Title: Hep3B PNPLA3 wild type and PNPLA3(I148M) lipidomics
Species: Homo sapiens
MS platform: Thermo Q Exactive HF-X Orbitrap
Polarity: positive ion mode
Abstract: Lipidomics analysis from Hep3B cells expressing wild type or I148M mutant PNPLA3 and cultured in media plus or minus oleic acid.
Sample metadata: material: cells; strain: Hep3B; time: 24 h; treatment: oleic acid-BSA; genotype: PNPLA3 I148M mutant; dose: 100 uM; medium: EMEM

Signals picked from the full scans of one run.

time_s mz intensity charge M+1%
1182 794.7223 6.6e8 1 53
1182 549.4871 5.2e7 1 38
1182 1623.4427 4.1e7 1 118
1182 1597.4270 3.4e7 1 111
1182 495.4401 2.0e7 1 37
1182 1571.4113 1.7e7 1 119
1183 768.7065 1.2e8 1 55
1183 575.5026 5.5e7 1 47
1183 523.4721 1.9e7 1 37
1184 1649.4581 3.3e7 1 112
1185 846.7537 1.1e9 1 60
1186 922.7848 7.8e8 1 66
1186 547.4714 3.3e7 1 39
1186 1675.4735 2.5e7 1 116
1186 851.7091 1.6e7 1 65
1186 927.7400 9.1e6 1 70
1187 1725.4910 1.6e7 1 104
1187 1751.5058 1.6e7 1 137
1187 601.5183 1.2e7 1 53
1188 896.7692 5.6e8 1 64
1188 901.7255 9.7e6 1 54
1189 872.7693 6.1e8 1 61
1189 1701.4880 1.7e7 1 118
1189 573.4870 1.4e7 1 36
1190 870.7537 9.2e7 1 62
1190 1024.8319 3.9e7 1 76
1190 577.5186 1.9e7 1 40
1191 998.8161 3.7e7 1 75
1192 782.7218 9.5e6 - -
1193 910.7849 6.4e7 1 64
1193 884.7693 5.8e7 1 62
1193 877.7247 1.4e7 1 57
1193 914.7774 1.2e7 1 55
1194 858.7540 1.4e7 1 62
1194 903.7402 1.2e7 1 67
1195 972.8004 4.6e7 1 71
1195 936.8006 2.6e7 1 65
1195 1475.0673 1.2e7 1 87
1195 686.6270 8.8e6 - -
1197 948.8008 1.6e9 1 68
1197 603.5339 1.9e7 1 44
1197 953.7561 1.9e7 1 64
1197 1879.5700 1.6e7 1 118
1198 1853.5520 1.6e7 1 151
1198 649.5181 1.3e7 1 46
1198 1803.5372 1.3e7 1 96
1199 922.7853 1.1e9 1 65
1199 808.7381 1.2e8 1 54
1199 927.7407 1.4e7 1 61
1199 1827.5376 1.0e7 1 124
1199 1765.5210 9.2e6 1 111
1199 834.7538 2.2e8 1 59
1199 860.7695 2.0e8 1 62
1200 896.7694 2.3e8 1 65
1200 782.7225 2.3e7 1 54
1201 1000.8320 5.2e7 1 74
1202 974.8163 7.5e7 1 74
1202 1026.8475 1.8e7 1 83
1203 886.7851 1.1e8 1 64
1203 820.7381 2.9e7 1 54
1205 955.7704 8.9e6 1 71
1206 929.7561 2.6e7 1 63
1206 702.6217 2.3e7 - -
1207 980.8260 9.6e6 1 53
1208 924.8008 1.8e9 1 68
1208 1831.5685 3.9e7 1 141
1208 907.7737 9.2e6 1 55
1208 1805.5532 3.4e7 1 119
1208 625.5186 1.8e7 1 35
1208 1857.5851 1.7e7 1 149
1208 912.7998 1.6e7 1 77
1208 903.7401 1.2e7 1 55
1209 898.7852 1.0e9 1 64
1209 950.8161 6.5e8 1 67
1209 976.8311 6.1e7 1 66
1209 1779.5370 1.8e7 1 128
1210 872.7694 1.4e8 1 64
1211 1755.5364 3.0e7 1 130
1211 1729.5218 1.9e7 1 148
1212 829.7974 2.3e8 1 51
1212 1660.5350 2.6e7 1 109
1212 1686.5540 2.1e7 1 109
1212 570.5464 1.8e7 1 31
1212 828.7896 1.6e7 - -
1213 848.7694 1.7e9 1 58
1213 549.4871 9.6e7 1 36
1213 853.7252 1.1e7 1 51
1214 603.5338 7.5e7 1 46
1215 874.7849 2.5e9 1 61
1215 822.7536 7.2e8 1 59
1215 1705.5213 1.7e8 1 116
1215 1679.5058 1.5e8 1 119
1215 575.5027 1.2e8 1 39
1215 1731.5368 1.2e8 1 113
1215 1653.4904 7.4e7 1 119
1215 523.4716 3.3e7 1 37
1215 848.8450 1.1e7 - -
1215 867.2662 1.0e7 - -
1215 882.4008 9.9e6 - -
1216 577.5185 6.2e7 1 37
1216 1627.4733 2.9e7 1 118
1218 796.7380 1.4e8 1 56
1218 551.5028 1.9e7 - -
1218 900.8007 1.2e9 1 64
1218 950.8159 1.3e8 1 64
1218 601.5183 5.5e7 1 33
1219 1757.5523 4.6e7 1 121
1219 886.7842 1.0e7 - -
1220 879.7410 1.6e7 1 51
1221 924.8005 1.6e8 1 65
1221 964.8314 2.1e7 1 69
1222 938.8158 4.3e7 1 72
1222 898.7847 3.5e7 1 68
1222 1028.8611 1.4e7 1 67
1223 1002.8476 2.3e7 1 72
1224 926.8163 1.1e9 1 65
1224 627.5339 2.4e7 1 32
1224 1809.5838 2.3e7 1 108
1224 1783.5675 2.2e7 1 122
1224 931.7720 1.6e7 1 58
1224 1835.5973 1.2e7 1 127
1225 810.7534 2.3e7 1 52
1225 905.7568 1.4e7 1 75
1226 912.8004 6.4e7 1 65
1227 1772.5724 2.4e7 1 60
1227 1745.5526 1.5e7 1 137
1227 886.7850 1.2e7 1 72
1227 1719.5382 1.1e7 1 98
1227 1054.8798 1.0e7 1 76
1228 888.8008 8.8e8 1 63
1228 976.8318 1.8e8 1 72
1228 1760.5712 1.7e7 1 54
1228 893.7559 1.2e7 1 52
1228 862.7852 1.2e9 1 60
1228 563.5028 4.3e7 1 39
1228 589.5184 3.9e7 1 40
1228 1733.5520 3.0e7 1 118
1228 867.7406 1.6e7 1 49
1228 1823.5980 9.4e6 1 108
1229 1707.5372 3.2e7 1 118
1229 1797.5824 2.1e7 1 98
1230 1771.5682 2.1e7 - -
1230 1681.5222 2.0e7 1 108
1231 836.7695 4.4e8 1 57
1231 950.8163 2.0e8 1 65
1231 537.4870 9.8e6 1 42
1232 810.7536 9.9e7 1 53
1232 914.8162 8.8e7 1 66
1233 924.8005 8.3e7 1 67
1233 1002.8473 4.4e7 1 68
1233 1861.6143 8.8e6 1 117
1234 978.8476 1.6e9 1 69
1234 983.8024 2.0e7 1 79
1234 1939.6628 1.8e7 1 141
1235 1005.8623 2.7e7 1 58
1235 679.5652 1.3e7 1 55
1235 681.6495 1.3e7 - -
1236 1913.6469 2.5e7 1 123
1236 978.9406 1.1e7 1 72
1236 952.8322 1.2e9 1 70
1236 1887.6306 1.9e7 1 130
1236 702.6214 1.9e7 - -
1236 957.7878 1.7e7 1 69
1237 940.8318 5.1e7 1 67
1238 926.8165 4.4e8 1 65
1238 850.7851 8.5e7 1 58
1238 1004.8626 3.6e7 - -
1238 1837.6160 1.8e7 1 106
1238 1863.6252 9.0e6 1 86
1239 907.7720 2.1e7 1 78
1239 958.8411 1.0e7 1 53
1240 1811.6004 2.9e7 1 123
1241 902.8165 3.6e9 1 64
1241 1787.6001 3.9e8 1 126
1242 603.5341 2.7e8 1 41
1242 910.8041 1.0e7 - -
1242 894.9329 1.0e7 - -
1243 1761.5846 3.6e8 1 125
1245 876.8009 2.6e9 1 62
1245 1735.5688 3.0e8 1 118
1245 869.2562 1.3e7 - -
1245 884.4440 1.2e7 - -
1245 1709.5534 2.1e8 1 114
1245 577.5185 2.1e8 1 40
1245 881.7562 9.6e6 1 81
1246 850.7853 1.3e9 1 59
1246 1683.5374 1.2e8 1 129
1247 551.5029 1.1e8 1 37
1247 1657.5217 6.9e7 1 107
1248 824.7697 8.4e8 1 57
1248 1631.5061 2.9e7 1 119
1248 978.8480 1.7e7 1 69
1249 928.8319 4.0e8 1 66
1249 629.5500 8.8e6 1 39
1250 952.8321 3.3e7 1 70
1250 966.8478 2.2e7 1 69
1250 1814.6199 1.3e7 - -
1250 907.7709 1.0e7 1 60
1250 914.8171 8.8e6 - -
1251 1775.6000 8.9e6 1 118
